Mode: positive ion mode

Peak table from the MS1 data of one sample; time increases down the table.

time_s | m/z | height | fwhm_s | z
134 | 1510.253 | 5.7e1 | 4 | -
134 | 1560.311 | 4.7e1 | 3 | 2
134 | 1414.762 | 4.2e1 | 3 | -
134 | 1512.243 | 4.0e1 | 4 | -
134 | 1803.358 | 3.7e1 | 4 | -
134 | 1973.325 | 3.7e1 | 3 | 2
134 | 1200.127 | 3.5e1 | 3 | -
134 | 1453.237 | 3.4e1 | 4 | -
134 | 1681.235 | 3.4e1 | 2 | -
134 | 1057.239 | 3.3e1 | 5 | 1
134 | 1826.799 | 3.3e1 | 3 | 2
134 | 1883.301 | 4.4e1 | 4 | -
134 | 1430.294 | 4.4e1 | 4 | 1
134 | 1839.237 | 3.6e1 | 3 | 1
135 | 931.070 | 8.0e1 | 6 | -
135 | 1064.165 | 7.0e1 | 4 | -
135 | 1466.185 | 6.4e1 | 5 | -
135 | 1224.154 | 6.2e1 | 4 | -
135 | 1547.143 | 5.3e1 | 4 | 1
135 | 851.108 | 5.1e1 | 6 | 1
135 | 771.122 | 4.1e1 | 6 | -
135 | 1174.083 | 3.6e1 | 5 | -
135 | 1304.126 | 3.4e1 | 5 | 1
135 | 689.105 | 1.2e2 | 6 | -
135 | 931.058 | 7.6e1 | 5 | -
135 | 609.097 | 7.5e1 | 5 | -
135 | 1093.127 | 7.1e1 | 6 | -
136 | 590.033 | 9.4e1 | 7 | -
136 | 705.109 | 9.2e1 | 6 | -
136 | 412.010 | 3.4e1 | 7 | -
136 | 721.069 | 1.2e2 | 7 | 1
136 | 720.070 | 9.1e1 | 4 | -
136 | 478.052 | 3.4e1 | 6 | -
137 | 429.975 | 5.4e1 | 5 | -
137 | 426.967 | 5.2e1 | 2 | -
137 | 318.060 | 1.0e2 | 5 | 1
138 | 323.064 | 9.3e1 | 4 | 2
142 | 174.096 | 1.0e2 | 2 | -
142 | 520.012 | 6.0e1 | 2 | -
142 | 439.044 | 6.1e1 | 2 | -
142 | 206.064 | 3.3e1 | 3 | -
144 | 147.048 | 4.2e1 | 3 | -
144 | 191.037 | 7.1e1 | 3 | -
145 | 102.013 | 3.5e1 | 5 | -
145 | 508.147 | 6.7e1 | 2 | -
146 | 211.080 | 1.2e2 | 3 | -
147 | 515.156 | 3.8e1 | 4 | -
147 | 125.025 | 8.2e1 | 3 | -
147 | 138.056 | 6.5e1 | 3 | -
147 | 359.007 | 5.1e1 | 2 | -
147 | 143.037 | 4.3e1 | 4 | -
149 | 186.957 | 5.5e1 | 13 | -
149 | 130.009 | 3.7e1 | 14 | -
150 | 141.960 | 9.3e1 | 14 | -
150 | 130.968 | 6.8e1 | 13 | -
151 | 508.143 | 5.3e1 | 2 | -
152 | 869.007 | 1.2e2 | 4 | 1
152 | 886.028 | 7.8e1 | 5 | -
152 | 839.041 | 4.2e1 | 2 | -
152 | 445.994 | 4.2e1 | 4 | -
152 | 366.040 | 3.6e1 | 3 | -
152 | 182.031 | 3.4e1 | 7 | -
152 | 408.046 | 1.2e2 | 3 | -
152 | 390.035 | 7.3e1 | 3 | -
153 | 462.964 | 8.1e1 | 3 | -
153 | 626.010 | 6.0e1 | 3 | -
153 | 888.025 | 4.5e1 | 2 | -
153 | 1062.028 | 4.4e1 | 3 | -
153 | 120.029 | 4.1e1 | 4 | -
153 | 1034.087 | 3.8e1 | 4 | -
153 | 433.999 | 3.3e1 | 5 | -
154 | 240.053 | 5.4e1 | 3 | -
154 | 121.085 | 7.0e1 | 3 | -
155 | 236.133 | 8.6e1 | 3 | -
156 | 186.960 | 5.6e1 | 3 | -
157 | 130.009 | 4.3e1 | 16 | -
158 | 158.081 | 1.0e2 | 5 | 1
158 | 341.047 | 8.2e1 | 3 | -
158 | 358.087 | 4.4e1 | 4 | -
158 | 252.070 | 3.7e1 | 4 | -
159 | 137.024 | 1.2e2 | 3 | 1
159 | 1003.168 | 9.6e1 | 2 | -
159 | 710.207 | 9.3e1 | 3 | -
159 | 657.125 | 8.6e1 | 2 | -
159 | 412.029 | 6.2e1 | 4 | -
159 | 195.125 | 6.2e1 | 3 | -
161 | 178.092 | 4.3e1 | 2 | -
162 | 637.193 | 1.1e2 | 3 | -
163 | 220.117 | 1.2e2 | 3 | -
163 | 111.020 | 3.9e1 | 10 | -
164 | 479.041 | 4.1e1 | 3 | -
165 | 282.978 | 9.5e1 | 4 | -
165 | 182.047 | 4.3e1 | 4 | -
165 | 225.071 | 3.2e1 | 3 | -
165 | 228.052 | 5.7e1 | 3 | -
165 | 206.047 | 5.2e1 | 2 | -
165 | 210.040 | 4.6e1 | 4 | -
166 | 637.193 | 1.1e2 | 3 | 1
166 | 415.115 | 6.1e1 | 3 | -
166 | 141.959 | 9.2e1 | 10 | -
167 | 417.127 | 3.6e1 | 2 | -
168 | 102.014 | 3.6e1 | 8 | -
169 | 518.049 | 5.7e1 | 3 | -
169 | 713.081 | 5.0e1 | 2 | -
169 | 438.105 | 4.9e1 | 4 | -
169 | 375.036 | 4.2e1 | 2 | -
170 | 1015.121 | 7.3e1 | 2 | -
170 | 171.108 | 7.1e1 | 3 | -
170 | 220.083 | 6.8e1 | 4 | -
170 | 932.164 | 4.5e1 | 3 | -
170 | 174.971 | 4.5e1 | 4 | -
170 | 504.055 | 4.4e1 | 4 | -
170 | 292.015 | 4.3e1 | 4 | -
170 | 422.131 | 4.2e1 | 3 | -
173 | 319.120 | 3.9e1 | 4 | -
175 | 441.994 | 8.0e1 | 3 | -
175 | 362.036 | 9.1e1 | 3 | -
176 | 308.112 | 8.6e1 | 4 | -
176 | 290.105 | 3.8e1 | 4 | -
176 | 710.211 | 3.8e1 | 3 | -
176 | 570.100 | 7.7e1 | 3 | 1
177 | 128.952 | 6.2e1 | 28 | -
177 | 182.976 | 3.2e1 | 5 | -
179 | 284.996 | 6.0e1 | 3 | -
181 | 186.957 | 6.4e1 | 29 | -
181 | 130.008 | 4.7e1 | 32 | -
181 | 596.221 | 3.1e1 | 5 | -
182 | 130.066 | 4.1e1 | 3 | -
183 | 130.967 | 7.5e1 | 30 | -
184 | 128.950 | 5.4e1 | 5 | -
185 | 132.049 | 1.1e2 | 3 | -
185 | 474.973 | 9.9e1 | 4 | -
185 | 479.972 | 4.7e1 | 3 | -
185 | 358.097 | 4.1e1 | 4 | -
185 | 397.016 | 4.0e1 | 3 | -
186 | 160.081 | 5.3e1 | 3 | -
187 | 111.019 | 3.5e1 | 18 | -
188 | 334.037 | 8.5e1 | 3 | -
189 | 702.197 | 5.1e1 | 2 | -
189 | 117.093 | 4.5e1 | 2 | -
190 | 250.148 | 8.1e1 | 4 | -
191 | 102.015 | 4.3e1 | 22 | -
193 | 173.024 | 3.6e1 | 3 | -
196 | 384.175 | 3.2e1 | 3 | 1
196 | 177.057 | 3.2e1 | 4 | -
196 | 131.049 | 1.2e2 | 3 | 1
196 | 163.074 | 9.3e1 | 3 | -
196 | 378.038 | 6.3e1 | 4 | -
196 | 360.166 | 3.6e1 | 3 | -
197 | 367.093 | 3.9e1 | 4 | -
197 | 128.952 | 6.5e1 | 14 | -
198 | 234.079 | 7.5e1 | 5 | -
198 | 141.962 | 6.5e1 | 5 | -
198 | 158.003 | 1.0e2 | 30 | -
200 | 283.174 | 6.1e1 | 3 | -
200 | 469.073 | 4.8e1 | 4 | -
200 | 749.171 | 3.4e1 | 4 | -
200 | 1004.256 | 7.7e1 | 3 | -
200 | 518.076 | 7.3e1 | 4 | -
200 | 1045.153 | 6.3e1 | 4 | -
200 | 748.154 | 5.9e1 | 2 | -
200 | 1504.307 | 4.7e1 | 2 | -
200 | 800.131 | 4.4e1 | 2 | -
200 | 547.037 | 3.7e1 | 5 | -
201 | 827.324 | 9.0e1 | 2 | -
201 | 532.068 | 8.3e1 | 3 | -
201 | 136.112 | 6.3e1 | 3 | -
201 | 452.121 | 6.3e1 | 4 | -
201 | 396.145 | 5.8e1 | 3 | -
201 | 1436.309 | 5.3e1 | 2 | -
201 | 1044.165 | 5.2e1 | 4 | -
201 | 204.127 | 1.1e2 | 4 | -
201 | 623.178 | 9.3e1 | 3 | 1
201 | 179.111 | 6.5e1 | 2 | -
201 | 576.220 | 6.2e1 | 3 | -
201 | 894.217 | 5.5e1 | 2 | -
201 | 186.120 | 5.3e1 | 4 | -
201 | 917.138 | 3.4e1 | 3 | -
201 | 737.222 | 3.4e1 | 4 | -
202 | 753.085 | 8.7e1 | 3 | -
202 | 449.070 | 6.5e1 | 3 | -
202 | 897.151 | 3.6e1 | 4 | -
202 | 950.043 | 3.3e1 | 2 | -
202 | 239.051 | 6.2e1 | 4 | -
202 | 368.107 | 5.5e1 | 4 | -
202 | 401.098 | 5.3e1 | 3 | -
202 | 871.100 | 5.1e1 | 3 | -
202 | 594.210 | 4.6e1 | 5 | -
203 | 234.081 | 1.2e2 | 3 | -
203 | 433.156 | 4.5e1 | 3 | -
205 | 139.038 | 1.1e2 | 3 | -
205 | 121.030 | 4.6e1 | 3 | -
206 | 225.076 | 1.2e2 | 3 | 1
206 | 404.150 | 7.4e1 | 2 | -
206 | 233.985 | 6.5e1 | 2 | -
206 | 355.011 | 6.2e1 | 3 | -
206 | 440.039 | 9.6e1 | 3 | 1
208 | 903.277 | 1.0e2 | 3 | -
208 | 148.079 | 4.1e1 | 2 | -
209 | 120.044 | 6.8e1 | 3 | -
